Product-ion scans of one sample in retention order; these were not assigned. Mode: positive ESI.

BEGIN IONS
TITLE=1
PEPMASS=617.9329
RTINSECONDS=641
615.4407 100
133.0845 84
166.0892 68
144.0746 64
221.1416 53
333.1926 46
155.0955 43
499.3514 36
377.2115 33
421.2292 25
188.1007 22
END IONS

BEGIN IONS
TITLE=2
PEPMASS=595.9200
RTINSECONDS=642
144.0739 100
177.1113 97
133.0840 90
333.1875 69
421.2390 62
221.1357 60
377.2115 40
146.0913 40
166.0899 35
443.2955 35
188.1016 33
210.1153 28
463.2563 27
465.2740 25
232.1264 24
375.1992 23
END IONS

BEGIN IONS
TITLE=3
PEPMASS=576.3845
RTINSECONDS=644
576.3826 100
144.0770 10
177.1116 6
133.0878 3
333.1860 3
188.0998 3
END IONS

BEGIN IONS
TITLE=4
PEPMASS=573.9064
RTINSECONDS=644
571.4170 100
133.0845 81
144.0756 79
177.1102 64
569.3119 49
421.2376 46
377.2125 44
178.1141 38
188.1013 34
333.1861 30
166.0906 27
134.0869 26
378.2083 26
570.3129 25
END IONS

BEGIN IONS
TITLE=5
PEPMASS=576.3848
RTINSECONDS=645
576.3845 100
177.1098 9
133.0858 6
END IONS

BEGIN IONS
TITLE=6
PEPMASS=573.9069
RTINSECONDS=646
133.0838 100
144.0797 96
177.1101 83
571.4061 66
333.2070 53
525.2854 52
END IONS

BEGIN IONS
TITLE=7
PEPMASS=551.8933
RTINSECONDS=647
144.0754 100
133.0868 67
166.0887 67
221.1379 51
177.1101 45
421.2419 43
131.0685 28
441.3112 27
END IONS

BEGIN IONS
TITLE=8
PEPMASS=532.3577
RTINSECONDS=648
532.3564 100
177.1088 6
377.2174 5
419.2273 5
333.1911 4
421.2367 4
525.2918 4
331.1679 4
133.0856 3
144.0760 3
END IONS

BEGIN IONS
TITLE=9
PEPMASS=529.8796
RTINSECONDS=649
144.0762 100
133.0863 95
377.2108 55
333.1837 43
177.1115 34
221.1404 34
526.2880 31
525.2841 29
527.3853 28
188.1061 27
507.2842 26
END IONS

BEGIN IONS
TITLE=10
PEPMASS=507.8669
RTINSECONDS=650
166.0906 100
221.1368 84
177.1119 76
144.0759 74
133.0862 60
END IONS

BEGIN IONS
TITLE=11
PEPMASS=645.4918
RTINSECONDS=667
645.4897 100
END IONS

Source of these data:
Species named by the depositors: Homo sapiens
Instrument: maXis
Health: no asthma
Material: child mattress dust
Project: Mattress Dust
Tags: asthma
